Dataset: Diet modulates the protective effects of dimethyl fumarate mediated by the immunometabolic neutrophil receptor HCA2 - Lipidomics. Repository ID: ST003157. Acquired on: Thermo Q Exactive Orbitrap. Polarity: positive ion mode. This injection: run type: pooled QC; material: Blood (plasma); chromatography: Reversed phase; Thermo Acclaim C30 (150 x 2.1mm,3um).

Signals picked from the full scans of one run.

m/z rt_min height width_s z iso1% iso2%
626.522 20.19 2.1e6 21 - - -
1827.534 20.19 2.0e6 10 1 124 -
995.731 20.19 2.0e6 10 1 83 -
1776.510 20.19 1.9e6 10 - - -
1647.445 20.19 1.7e6 10 1 132 -
841.671 20.19 1.5e6 10 - - -
803.712 20.19 1.3e6 10 - - -
816.654 20.19 1.3e6 8 - - -
1075.915 20.19 9.7e5 18 1 75 -
1131.701 20.19 9.6e5 18 - - -
963.813 20.19 9.4e5 35 - - -
893.681 20.19 9.3e5 9 - - -
1049.898 20.19 8.7e5 29 1 64 -
939.740 20.19 7.8e5 15 - - -
986.702 20.19 6.7e5 7 - - -
1597.426 20.24 5.7e6 10 1 114 66
1652.392 20.24 4.0e6 8 1 113 -
1573.417 20.24 3.7e6 8 1 51 -
1725.487 20.24 3.3e6 10 1 125 -
467.408 20.24 3.3e6 10 - - -
960.799 20.24 1.5e6 18 1 57 -
1024.830 20.29 4.6e6 14 1 61 -
1751.502 20.29 3.1e6 14 1 129 -
829.728 20.29 2.8e6 11 1 57 -
847.672 20.29 1.5e6 14 - - -
1029.789 20.29 8.1e5 13 - - -
893.700 20.38 5.3e6 16 1 49 25
945.713 20.38 4.4e6 17 1 63 -
914.790 20.38 4.3e6 14 1 44 -
971.727 20.38 4.3e6 11 1 44 -
1107.703 20.38 1.9e6 11 1 49 -
907.759 20.38 1.5e6 18 - - -
961.698 20.38 9.9e5 11 - - -
1175.689 20.38 9.3e5 11 - - -
934.858 20.38 7.9e5 19 - - -
838.740 20.38 5.8e5 19 - - -
1834.500 20.42 4.4e6 16 1 119 -
1777.521 20.42 4.2e6 17 1 163 -
1829.551 20.42 4.1e6 14 1 74 80
649.517 20.42 3.5e6 11 1 40 -
1081.686 20.42 1.6e6 14 1 68 -
1859.504 20.42 1.4e6 26 1 124 -
962.700 20.42 1.3e6 11 - - -
988.715 20.42 1.0e6 11 - - -
1854.555 20.42 8.9e5 21 1 118 -
1149.675 20.42 6.4e5 11 - - -
969.730 20.47 1.2e6 14 - - -
1669.433 20.47 1.1e6 11 - - -
782.722 20.51 3.7e6 14 1 55 -
1005.787 20.51 3.1e6 14 1 72 22
1720.460 20.51 2.5e6 11 1 122 73
937.803 20.51 2.5e6 25 - - -
813.694 20.51 2.0e6 11 - - -
561.487 20.51 1.8e6 14 1 35 -
1694.444 20.51 1.4e6 11 1 120 -
915.741 20.51 1.2e6 16 1 65 -
787.677 20.51 1.1e6 11 - - -
564.506 20.51 9.5e5 14 - - -
535.471 20.51 8.0e5 11 - - -
964.857 20.51 4.7e5 11 - - -
839.709 20.56 4.6e6 14 1 51 -
1772.489 20.56 2.2e6 11 1 114 -
941.756 20.56 9.1e5 11 - - -
653.549 20.56 7.8e5 11 - - -
1806.551 20.61 5.6e6 19 - - -
907.775 20.61 5.2e6 8 - - -
928.811 20.61 3.8e6 11 - - -
1832.571 20.61 3.3e6 8 1 66 -
966.820 20.61 2.4e6 8 - - -
651.533 20.61 1.8e6 22 - - -
997.743 20.61 1.6e6 14 - - -
917.756 20.61 1.5e6 22 - - -
1741.515 20.65 5.2e6 11 1 109 82
833.748 20.65 4.8e6 14 - - -
1729.520 20.65 4.2e6 8 1 139 -
936.799 20.65 3.8e6 25 - - -
1709.455 20.65 3.8e6 8 - - -
1026.847 20.65 2.6e6 14 1 65 -
1077.928 20.65 2.6e6 25 1 80 -
1755.538 20.70 4.7e6 11 1 152 -
521.456 20.70 3.5e6 14 - - -
831.742 20.70 3.2e6 11 1 70 -
1051.912 20.70 2.0e6 22 1 74 -
1703.505 20.70 2.0e6 8 1 149 -
962.815 20.70 1.3e6 36 - - -
870.701 20.70 1.1e6 17 - - -
1859.595 20.70 9.5e5 22 - - -
1807.567 20.74 5.0e6 17 1 115 87
1813.521 20.74 4.3e6 22 - - -
1834.584 20.74 2.0e6 14 1 84 -
1767.528 20.74 1.9e6 19 1 76 -
652.538 20.74 1.0e6 38 - - -
256.299 20.74 7.0e5 27 - - -
339.288 20.74 5.8e5 14 - - -
916.808 20.79 5.7e6 14 1 58 -
895.717 20.79 5.6e6 14 1 52 -
947.725 20.79 5.2e6 14 1 52 -
1003.849 20.79 4.2e6 19 - - -
1002.844 20.79 4.1e6 33 - - -
973.739 20.79 2.7e6 19 1 66 -
941.832 20.79 2.3e6 32 - - -
495.440 20.79 2.2e6 14 - - -
938.816 20.83 3.9e6 22 1 75 -
921.730 20.83 3.5e6 14 1 55 -
629.549 20.83 3.3e6 14 - - -
942.817 20.83 2.5e6 16 - - -
1083.706 20.83 1.4e6 17 1 102 -
1028.860 20.83 1.2e6 25 - - -
1109.720 20.83 1.1e6 25 - - -
627.534 20.88 5.5e6 16 1 49 -
1814.530 20.88 5.1e6 19 1 109 68
1550.306 20.88 2.6e6 11 - - -
1840.548 20.88 2.3e6 11 1 99 -
1726.498 20.88 2.0e6 8 - - -
693.558 20.93 4.7e6 11 - - -
563.503 20.93 4.5e6 11 1 38 -
589.518 20.93 3.9e6 19 1 43 -
909.791 20.93 2.8e6 11 - - -
815.711 20.93 2.0e6 11 - - -
653.551 20.93 2.0e6 11 - - -
537.487 20.93 1.8e6 11 - - -
1836.599 20.93 1.4e6 14 - - -
964.832 20.93 1.3e6 16 - - -
1771.567 20.93 1.3e6 13 - - -
968.835 20.93 1.1e6 11 - - -
983.802 20.97 4.7e6 10 - - -
919.771 20.97 2.9e6 10 - - -
1004.862 21.02 3.5e6 16 1 60 -
940.831 21.02 3.3e6 16 - - -
703.622 21.02 1.6e6 16 - - -
1065.933 21.02 1.5e6 16 - - -
381.351 21.02 1.3e6 19 - - -
897.732 21.05 5.0e6 10 1 73 -
1599.399 21.05 4.6e6 10 - - -
1786.587 21.05 3.4e6 8 - - -
1760.571 21.05 2.3e6 8 - - -
1817.550 21.05 2.0e6 21 - - -
1085.718 21.05 1.6e6 16 - - -
1066.935 21.05 1.6e6 8 - - -
1812.600 21.05 1.5e6 13 - - -
885.793 21.10 4.9e6 10 - - -
949.745 21.10 4.4e6 13 1 69 -
918.820 21.10 4.3e6 10 1 59 -
1552.324 21.10 3.9e6 8 1 111 -
1770.552 21.10 3.5e6 8 - - -
944.839 21.10 2.5e6 13 1 58 -
1079.946 21.15 2.2e6 24 1 58 -
966.846 21.15 1.2e6 21 - - -
959.800 21.19 4.3e6 30 1 62 -
1524.371 21.19 3.8e6 16 - - -
617.549 21.19 1.6e6 19 - - -
1346.177 21.24 5.8e6 11 1 105 55
287.273 21.24 5.6e6 19 - - -
1364.033 21.24 5.4e6 8 3 126 -
341.047 21.24 3.2e6 8 - - -
257.226 21.24 3.1e6 11 - - -
313.288 21.24 3.1e6 11 - - -
273.257 21.24 3.0e6 11 - - -
340.796 21.24 3.0e6 8 - - -
259.242 21.24 3.0e6 11 - - -
591.535 21.24 2.6e6 19 - - -
1363.427 21.24 2.2e6 8 - - -
299.273 21.24 1.5e6 11 - - -
327.304 21.24 1.3e6 11 - - -
565.518 21.24 1.3e6 30 1 51 -
255.210 21.24 5.2e5 22 - - -
896.775 21.28 3.5e6 14 1 39 -
808.774 21.28 3.3e6 11 - - -
869.759 21.28 2.7e6 11 1 54 -
563.540 21.28 2.5e6 11 - - -
711.547 21.28 2.5e6 11 1 48 -
695.510 21.28 2.3e6 11 - - -
2713.329 21.28 2.2e6 11 1 196 -
921.789 21.28 2.0e6 13 1 74 -
695.523 21.28 2.0e6 11 - - -
1436.144 21.28 1.6e6 11 1 95 -
969.869 21.28 1.2e6 16 - - -
663.454 21.28 1.1e6 80 - - -
985.819 21.28 8.1e5 16 - - -
942.848 21.33 5.5e6 13 1 72 -
782.759 21.33 4.9e6 8 - - -
1351.204 21.33 3.8e6 11 1 110 -
1326.195 21.33 2.6e6 11 - - -
1006.880 21.33 2.1e6 19 1 67 -
689.699 21.33 4.2e5 47 - - -
1556.357 21.37 4.3e6 8 1 136 -
1577.418 21.37 3.5e6 13 - - -
886.823 21.37 3.0e6 8 1 66 -
982.878 21.42 5.4e6 19 1 64 -
1344.156 21.42 4.0e6 11 1 100 -
961.819 21.42 3.5e6 14 - - -
676.610 21.42 3.5e6 17 - - -
678.619 21.42 2.4e6 8 1 56 -
305.247 21.42 1.9e6 19 - - -
707.648 21.42 7.2e5 22 - - -
628.374 21.42 4.1e5 45 - - -
633.635 21.42 3.4e5 31 - - -
1353.214 21.47 5.3e6 17 1 73 -
2591.313 21.47 1.7e6 11 - - -
1988.782 21.47 1.3e6 17 - - -
